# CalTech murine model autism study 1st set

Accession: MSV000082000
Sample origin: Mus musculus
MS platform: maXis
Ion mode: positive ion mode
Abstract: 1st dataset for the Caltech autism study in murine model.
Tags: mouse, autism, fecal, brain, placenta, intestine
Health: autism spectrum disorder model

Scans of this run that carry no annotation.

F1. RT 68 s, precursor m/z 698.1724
137.046;100%
269.086;36%
327.008;36%
430.102;33%
591.080;23%
564.137;18%
265.004;15%
346.019;14%
563.653;13%
428.037;12%
459.042;11%
345.013;11%
224.040;11%
208.976;9%

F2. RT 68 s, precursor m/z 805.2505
137.047;100%
537.168;37%
269.089;27%
345.013;7%
284.104;7%
520.098;5%
326.999;5%
356.082;5%
209.976;5%
423.092;4%
338.017;4%
138.051;4%
537.101;4%
311.027;4%

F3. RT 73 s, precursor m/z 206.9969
206.995;100%
164.988;26%
134.975;17%
128.986;10%
129.072;10%
178.999;9%
143.961;8%
147.976;8%
175.972;8%
176.988;8%
193.965;8%
174.965;7%
196.004;7%
163.992;7%

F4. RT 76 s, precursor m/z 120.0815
120.082;100%
82.908;11%
102.970;11%
103.054;7%

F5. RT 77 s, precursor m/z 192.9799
132.957;100%
192.982;83%
150.973;57%
174.973;55%
164.983;52%
171.991;28%
173.960;25%
116.964;19%
173.997;14%
110.105;13%
165.985;11%
169.972;11%
129.990;11%
84.961;10%

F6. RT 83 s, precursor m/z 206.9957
206.995;100%
164.988;18%
176.988;17%
132.960;16%
161.978;10%
182.036;10%
135.020;8%
168.977;7%
98.954;7%
150.964;7%
184.989;7%
195.025;6%
190.023;6%
134.996;6%

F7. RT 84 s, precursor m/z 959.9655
959.973;100%
957.990;15%
803.845;14%
697.796;13%
297.245;12%
752.964;11%
839.875;11%
805.323;11%
922.010;11%
808.267;11%
136.061;9%
680.139;9%
565.958;7%
852.663;7%

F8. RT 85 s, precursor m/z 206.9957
206.997;100%
164.982;13%
150.970;10%
158.975;10%
162.968;10%
167.027;9%
132.960;8%
158.084;8%
173.968;7%
141.966;6%
123.965;6%
188.000;6%
160.956;5%
165.008;5%

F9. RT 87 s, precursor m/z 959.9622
959.953;100%
113.026;19%
957.965;16%
520.685;15%
213.159;14%
689.010;14%
770.735;13%
319.933;12%
639.865;12%
910.440;12%
655.225;12%
581.890;11%
448.297;10%
713.123;10%

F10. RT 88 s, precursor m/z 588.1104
136.062;100%
588.102;57%
428.042;42%
524.054;30%
348.076;24%
542.089;21%
97.028;18%
137.071;17%
504.317;12%
451.423;11%
489.987;11%
288.760;10%
457.996;10%
280.862;10%

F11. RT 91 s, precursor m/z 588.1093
136.063;100%
588.114;63%
428.041;33%
348.074;28%
232.078;10%
524.060;9%
542.076;7%
543.067;6%
137.061;6%
97.028;5%
532.854;5%
178.071;4%
429.034;4%
142.855;4%

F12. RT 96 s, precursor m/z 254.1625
195.114;100%
254.163;92%
173.984;31%
155.977;14%
75.098;13%
146.956;12%
185.938;11%
196.121;10%
173.960;10%
147.123;9%
232.988;9%
164.984;9%
128.001;8%
209.986;8%

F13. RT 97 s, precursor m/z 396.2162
396.217;100%
86.060;7%
386.227;7%
129.104;7%
335.171;6%
101.072;5%
136.063;5%
178.071;5%
293.181;5%
386.262;5%
369.181;5%
387.203;4%
105.068;4%
239.159;4%

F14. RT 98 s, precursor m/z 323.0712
130.048;100%
323.068;79%
131.046;48%
84.046;33%
292.059;33%
257.087;26%
179.050;21%
249.143;17%
187.056;14%
136.064;14%
316.828;12%
102.061;12%
143.091;12%
308.096;12%

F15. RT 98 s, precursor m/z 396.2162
396.212;100%
129.107;23%
376.435;16%
113.036;13%
356.965;12%
136.061;11%
345.059;11%
256.134;10%
179.133;9%
203.160;9%
341.161;9%
355.918;9%
357.193;9%
112.089;9%

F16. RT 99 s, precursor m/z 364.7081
364.706;100%
308.182;12%
341.077;11%
86.061;10%
152.057;9%
358.963;9%
84.081;8%
342.223;8%
195.116;8%
320.957;7%
238.015;7%
260.158;7%
241.149;6%
316.168;6%

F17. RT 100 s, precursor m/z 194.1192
194.119;100%
135.043;35%
153.981;22%
171.988;13%
164.985;11%
133.959;10%
116.984;8%
174.903;8%
116.073;8%
132.965;8%
133.084;8%
148.973;8%
166.986;8%
175.118;7%

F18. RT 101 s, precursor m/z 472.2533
472.252;100%
470.237;73%
136.061;42%
470.743;28%
467.051;27%
461.230;24%
268.135;22%
411.413;20%
469.242;20%
244.094;17%
201.103;16%
452.941;16%
204.068;15%
456.229;15%

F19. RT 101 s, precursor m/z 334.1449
334.147;100%
247.110;37%
110.074;31%
157.095;28%
185.096;22%
104.053;21%
330.668;20%
194.130;17%
207.002;17%
219.009;17%
233.092;16%
142.071;15%
167.001;15%
331.940;15%

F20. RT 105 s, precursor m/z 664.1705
664.173;100%
566.191;35%
437.149;34%
384.117;17%
136.062;16%
567.203;15%
543.046;13%
220.124;11%
177.034;10%
662.342;10%
439.151;10%
385.122;9%
606.274;9%
159.058;9%

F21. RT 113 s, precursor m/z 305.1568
305.157;100%
86.102;14%
168.928;11%
296.095;11%
281.035;11%
177.104;9%
271.167;9%
259.910;9%
285.114;9%
231.025;9%
228.985;9%
130.042;8%
148.030;8%
281.118;8%

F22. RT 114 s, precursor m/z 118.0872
118.085;100%
86.969;19%
98.973;12%
115.054;8%

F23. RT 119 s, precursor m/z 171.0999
171.101;100%
139.016;13%
120.025;10%
124.053;9%
149.001;9%
167.946;8%
148.057;7%
150.015;7%
111.083;7%
147.943;6%
129.061;5%
130.010;4%
131.974;4%
131.928;4%

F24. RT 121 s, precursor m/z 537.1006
136.062;100%
537.105;40%
508.000;32%
509.009;30%
464.132;28%
436.160;28%
159.092;27%
424.651;26%
131.054;26%
534.276;25%
528.386;24%
496.223;23%
317.140;23%
437.155;23%

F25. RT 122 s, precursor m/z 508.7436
508.741;100%
240.135;20%
146.062;16%
283.107;16%
120.081;15%
129.105;14%
86.096;13%
419.034;13%
217.108;12%
388.174;11%
174.057;11%
405.853;11%
346.188;11%
216.091;10%

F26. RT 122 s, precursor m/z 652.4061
244.130;100%
652.412;47%
440.250;20%
129.102;17%
245.128;14%
310.214;14%
213.160;14%
649.016;13%
441.244;12%
409.282;11%
227.098;11%
381.277;11%
86.099;10%
185.167;10%

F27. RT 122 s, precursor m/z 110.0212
99.014;100%
87.005;57%
96.010;34%
95.012;9%
81.071;7%
86.007;7%

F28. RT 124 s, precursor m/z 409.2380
409.237;100%
120.082;31%
86.097;20%
217.135;16%
261.152;13%
245.125;12%
129.099;10%
209.109;9%
110.069;8%
181.113;8%
322.180;7%
359.285;7%
246.129;7%
407.160;6%

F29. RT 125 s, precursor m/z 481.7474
86.098;100%
247.126;38%
481.748;38%
341.180;33%
392.215;27%
415.228;26%
479.259;26%
202.084;24%
287.168;21%
132.101;19%
195.117;19%
415.722;19%
236.144;19%
383.937;19%

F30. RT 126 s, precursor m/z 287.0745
287.078;100%
120.027;16%
86.099;15%
95.085;12%
182.956;12%
251.143;12%
150.943;11%
202.117;11%
215.041;11%
81.070;10%
222.014;10%
176.016;10%
231.019;10%
285.169;10%

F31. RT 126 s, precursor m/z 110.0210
87.004;100%
99.012;40%
88.892;18%
105.014;14%
101.952;11%
97.013;10%

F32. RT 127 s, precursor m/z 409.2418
409.240;100%
406.692;21%
84.080;21%
374.185;20%
225.068;20%
86.098;19%
403.911;18%
229.127;16%
207.005;16%
152.059;15%
103.057;14%
283.956;14%
167.003;13%
293.020;13%

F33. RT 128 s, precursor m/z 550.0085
526.992;100%
547.330;55%
129.105;38%
548.296;35%
502.189;34%
527.488;32%
133.062;31%
103.040;24%
115.957;24%
216.133;23%
87.044;22%
133.973;21%
229.163;20%
442.130;20%

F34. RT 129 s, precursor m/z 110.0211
96.010;100%
87.005;71%
98.016;36%
78.002;14%
106.012;12%
82.996;11%
99.016;10%

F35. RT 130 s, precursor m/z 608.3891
608.381;100%
133.087;49%
89.060;41%
411.895;26%
129.104;26%
119.085;20%
242.155;19%
591.358;18%
490.172;18%
136.063;17%
602.969;17%
130.050;17%
137.061;17%
351.673;17%

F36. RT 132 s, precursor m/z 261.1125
261.111;100%
219.104;31%
195.020;27%
161.075;12%
246.167;12%
194.947;9%
208.933;9%
188.997;9%
118.060;8%
194.985;8%
159.001;7%
219.016;7%
224.052;7%
224.136;7%

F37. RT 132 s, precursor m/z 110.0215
96.009;100%
87.005;80%
86.007;26%
90.949;18%

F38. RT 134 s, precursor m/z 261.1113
261.111;100%
117.028;14%
176.797;12%
128.049;9%
102.061;9%
190.967;9%
91.054;9%
155.977;8%
125.096;8%
177.015;7%
195.020;7%
195.963;7%
201.077;7%
188.058;6%

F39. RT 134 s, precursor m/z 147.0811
147.081;100%
119.084;10%
131.089;10%
91.054;8%
108.964;8%
122.997;8%
129.101;7%
129.054;6%

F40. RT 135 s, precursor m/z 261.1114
261.109;100%
158.995;16%
207.131;15%
137.097;14%
175.007;12%
149.013;12%
200.046;12%
219.905;12%
131.001;11%
219.017;10%
118.947;10%
237.037;9%
177.006;8%
227.137;8%

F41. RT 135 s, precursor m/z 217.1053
217.103;100%
150.974;20%
151.939;12%
175.958;10%
157.973;10%
117.064;9%
175.009;8%
198.981;8%
192.936;7%
194.009;7%
95.016;7%
172.086;7%
175.060;7%
182.968;7%

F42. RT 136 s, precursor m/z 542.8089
534.298;100%
177.115;68%
133.084;68%
523.307;46%
507.503;44%
534.815;31%
89.061;28%
134.094;28%
523.820;28%
498.499;24%
120.081;23%
217.106;22%
249.128;21%
393.199;21%

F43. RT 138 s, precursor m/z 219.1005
219.098;100%
157.987;28%
216.937;9%
207.013;9%
179.034;8%
189.105;8%
174.984;8%
131.087;8%
212.943;7%
167.182;6%
201.118;5%
100.992;4%
195.029;4%

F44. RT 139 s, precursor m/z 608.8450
600.339;100%
608.847;48%
597.858;48%
89.061;45%
133.085;36%
598.361;34%
600.843;33%
393.211;29%
589.342;26%
601.324;21%
136.060;18%
86.097;18%
606.865;17%
589.845;16%

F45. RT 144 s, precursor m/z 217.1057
217.109;100%
173.987;26%
132.977;15%
163.111;10%
109.101;9%
166.133;9%
174.994;9%
80.948;8%
201.089;8%
156.017;8%
98.976;7%
133.928;7%
135.016;7%
84.958;7%

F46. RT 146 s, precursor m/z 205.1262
205.129;100%
141.071;32%
187.114;30%
164.120;22%
127.096;18%
169.062;15%
153.006;14%
162.010;14%
175.101;12%
193.053;11%
83.086;10%
161.094;10%
163.109;10%
201.032;10%

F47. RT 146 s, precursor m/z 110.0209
99.014;100%
96.010;74%
87.004;53%
98.014;34%
78.000;14%
105.018;11%

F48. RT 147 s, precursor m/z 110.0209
87.004;100%
96.010;81%
99.014;73%
86.004;22%
99.949;22%
77.001;17%
98.016;15%
87.036;11%

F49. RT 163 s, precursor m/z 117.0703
117.070;100%
98.978;5%

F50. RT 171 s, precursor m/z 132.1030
86.097;100%
132.104;23%
85.015;11%
91.050;9%
113.961;8%

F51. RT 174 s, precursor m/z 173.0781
173.079;100%
131.029;13%
151.952;13%
81.069;12%
145.096;11%
150.969;11%
126.052;10%
133.928;10%
125.067;9%
149.946;8%
150.008;8%
90.902;8%
131.932;8%
151.979;7%

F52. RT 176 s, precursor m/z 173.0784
173.079;100%
149.942;22%
131.930;17%
150.007;12%
141.130;9%
155.139;9%
124.053;8%
130.997;7%
133.922;7%
136.075;6%
97.994;5%
132.003;3%

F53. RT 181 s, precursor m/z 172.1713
172.170;100%
149.947;8%
150.018;7%
145.963;7%
131.916;5%
131.932;5%
125.097;5%
149.984;5%
129.927;4%
113.966;4%

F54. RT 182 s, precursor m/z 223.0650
223.065;100%
207.035;24%
209.009;20%
190.994;16%
163.046;10%
207.138;9%
144.101;9%
149.135;9%
178.123;8%
99.082;8%
87.046;7%
205.122;7%
210.017;7%
149.043;6%

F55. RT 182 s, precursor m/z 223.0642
223.064;100%
207.034;17%
191.004;6%
208.035;5%
209.014;5%
195.081;5%
205.184;4%
81.075;3%
186.091;3%
182.955;3%
200.981;3%
208.142;3%
218.010;3%
77.881;2%

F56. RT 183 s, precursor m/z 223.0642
223.064;100%
211.010;12%
207.029;9%
211.060;7%
214.985;5%
140.008;5%
139.009;4%
91.052;4%
116.986;4%
149.023;4%
182.964;4%
190.994;4%
217.936;4%
121.067;3%

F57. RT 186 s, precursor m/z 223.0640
223.064;100%
109.069;35%
135.046;27%
171.043;26%
119.048;23%
148.974;23%
182.949;23%
208.040;22%
207.031;20%
216.936;20%
178.124;19%
110.105;18%
211.009;17%
202.990;16%

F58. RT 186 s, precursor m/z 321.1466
321.146;100%
190.041;12%
246.988;11%
207.084;10%
133.970;9%
228.984;9%
319.226;9%
296.902;9%
217.081;7%
225.011;7%
265.981;7%
300.047;7%
247.201;7%
319.138;7%

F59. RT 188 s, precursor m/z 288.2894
288.292;100%
157.015;9%
192.979;9%
258.054;9%
139.039;8%
275.254;8%
194.948;8%
205.982;8%
230.982;8%
113.048;8%
131.001;8%
251.020;8%
262.025;8%
186.041;7%

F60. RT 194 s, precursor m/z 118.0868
118.088;100%
76.933;7%

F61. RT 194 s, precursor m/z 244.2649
244.265;100%
142.048;11%
175.978;11%
84.085;10%
131.951;9%
177.984;9%
123.118;8%
149.964;8%
219.117;6%
198.990;6%
195.116;6%
220.886;6%

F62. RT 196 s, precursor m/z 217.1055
217.105;100%
175.977;12%
81.036;10%
131.003;9%
152.063;9%
133.924;8%
189.111;8%
134.970;7%
170.046;7%
116.987;7%
112.992;6%
153.936;6%
163.149;6%
158.004;5%

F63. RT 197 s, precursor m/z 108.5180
87.005;100%
86.008;52%
77.998;45%
96.011;45%
85.111;23%
97.009;21%
94.012;12%

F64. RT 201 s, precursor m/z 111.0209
87.006;100%
96.010;62%
88.004;57%
97.010;53%
99.016;49%
106.014;40%
109.019;37%
108.013;23%
100.015;17%
78.078;16%
79.000;14%

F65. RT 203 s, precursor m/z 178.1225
178.125;100%
135.929;20%
174.005;17%
167.023;11%
118.970;9%
147.086;7%
137.923;7%
128.958;7%
91.053;6%

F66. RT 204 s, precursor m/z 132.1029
132.103;100%
86.096;64%
88.006;15%
113.969;14%
103.052;12%
109.019;11%
120.962;9%
90.949;9%
130.017;8%
129.026;5%

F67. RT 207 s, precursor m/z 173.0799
173.079;100%
167.975;25%
167.950;21%
150.009;16%
171.020;13%
159.001;11%
132.006;11%
90.903;10%
156.068;10%
132.964;9%
155.973;8%
137.966;8%
151.939;8%
131.933;7%

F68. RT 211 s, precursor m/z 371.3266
268.264;100%
371.329;51%
80.948;10%
318.946;9%
326.157;9%
250.296;9%
223.097;7%
351.285;7%
276.039;7%
360.882;7%
333.412;6%
201.916;6%
256.856;6%
163.995;6%

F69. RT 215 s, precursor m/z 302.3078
302.306;100%
284.299;15%
136.086;11%
295.983;11%
236.119;10%
117.071;9%
113.058;8%
116.998;8%
109.103;8%
212.921;8%
227.145;7%
283.254;7%
285.299;7%
158.888;6%

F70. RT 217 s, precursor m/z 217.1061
217.105;100%
183.019;13%
148.153;12%
176.957;10%
156.891;10%
84.044;9%
174.932;9%
158.997;8%
139.013;8%
199.116;8%
196.914;7%
174.902;6%
177.009;6%
187.073;5%

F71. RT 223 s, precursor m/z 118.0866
118.088;100%
88.952;5%
98.973;3%

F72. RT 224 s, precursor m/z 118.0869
118.087;100%
85.946;6%
107.018;5%
104.940;2%
114.957;2%
101.015;2%

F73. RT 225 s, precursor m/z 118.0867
118.088;100%
94.010;5%

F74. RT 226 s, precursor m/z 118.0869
118.088;100%
115.057;7%
97.013;6%
91.053;5%
94.946;4%

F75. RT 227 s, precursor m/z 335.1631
335.164;100%
244.875;8%
281.010;8%
320.219;7%
264.935;7%
309.886;7%
313.867;7%
197.891;7%
255.995;7%
139.887;7%
292.916;7%
185.228;6%
266.896;6%
269.189;6%

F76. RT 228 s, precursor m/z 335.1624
335.162;100%
312.915;16%
333.293;12%
201.018;10%
219.995;9%
333.210;9%
123.051;8%
190.876;8%
273.110;8%
150.047;8%
244.997;7%
317.296;7%
86.063;7%
331.017;7%

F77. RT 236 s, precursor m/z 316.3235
316.321;100%
225.050;21%
223.063;12%
310.813;10%
121.065;9%
142.018;9%
273.056;9%
123.081;9%
202.897;9%
227.018;9%
298.264;9%
301.058;8%
284.146;8%
227.037;7%

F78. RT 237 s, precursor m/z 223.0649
223.063;100%
209.011;33%
179.126;21%
190.995;21%
200.964;21%
91.056;19%
207.027;18%
178.114;17%
189.027;17%
219.882;17%
205.202;14%
187.073;13%
188.960;12%
220.853;12%

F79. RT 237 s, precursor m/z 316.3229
316.324;100%
225.044;90%
223.064;69%
299.063;64%
224.065;56%
228.023;27%
227.048;22%
299.026;22%
300.060;21%
227.024;20%
207.030;19%
226.044;18%
209.014;18%
281.048;17%

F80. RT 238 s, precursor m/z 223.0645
223.062;100%
171.043;17%
180.984;15%
137.962;15%
145.064;13%
209.007;12%
118.057;12%
207.037;11%
159.057;10%
127.039;10%
207.176;9%
117.075;9%
208.033;9%
109.032;7%

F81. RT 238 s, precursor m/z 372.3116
85.031;100%
97.104;30%
144.102;30%
314.242;29%
334.040;29%
280.109;25%
355.313;25%
310.866;20%
196.851;19%
307.870;19%
355.178;19%
267.096;19%
227.189;17%
313.233;16%

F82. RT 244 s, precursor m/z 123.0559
123.053;100%
84.881;10%
113.967;8%
116.967;6%
81.046;6%
78.037;5%

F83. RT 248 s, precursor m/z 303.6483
184.075;100%
228.978;98%
240.098;64%
114.065;50%
227.057;42%
181.034;40%
301.672;37%
227.102;34%
248.957;30%
88.041;27%
240.032;27%
297.971;27%
111.979;25%
154.050;25%

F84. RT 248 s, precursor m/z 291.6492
184.073;100%
131.002;78%
246.990;56%
174.899;54%
167.048;51%
255.996;50%
145.112;48%
232.032;45%
81.072;43%
162.945;41%
209.056;41%
139.026;40%
255.139;40%
198.968;37%

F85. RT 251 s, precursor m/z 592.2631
592.268;100%
505.242;49%
176.995;21%
386.275;16%
503.195;15%
435.994;15%
521.208;15%
487.235;14%
195.004;13%
430.238;13%
276.884;13%
195.984;12%
370.820;12%
162.022;11%

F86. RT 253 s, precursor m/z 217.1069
217.105;100%
151.937;29%
157.007;12%
145.105;11%
210.917;11%
133.929;10%
192.966;10%
157.084;9%
116.966;8%
193.987;6%
176.891;6%
174.903;4%

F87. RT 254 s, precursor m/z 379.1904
379.188;100%
324.917;10%
80.948;10%
178.013;10%
337.855;10%
319.968;9%
210.132;9%
340.918;9%
316.957;9%
175.010;8%
333.074;8%
304.935;8%
225.960;7%
311.004;7%

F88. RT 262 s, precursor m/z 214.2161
214.216;100%
143.994;16%
102.093;15%
154.964;14%
170.918;13%
179.144;11%
158.154;10%
172.911;10%
190.968;10%
191.976;8%
192.957;7%
173.982;7%

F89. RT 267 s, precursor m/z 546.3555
546.360;100%
544.337;46%
184.072;28%
339.296;18%
340.292;13%
305.930;12%
104.109;11%
269.773;10%
86.103;10%
375.370;10%
472.326;9%
469.755;9%
526.507;9%
350.912;8%

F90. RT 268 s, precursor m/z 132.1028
132.103;100%
86.098;52%
115.963;10%
97.011;8%
114.090;7%
113.966;5%

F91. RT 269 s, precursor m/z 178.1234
178.124;100%
119.050;12%
149.013;11%
156.973;8%
91.054;7%
94.906;7%
153.952;7%
128.936;6%
137.957;6%
159.011;6%
135.920;4%
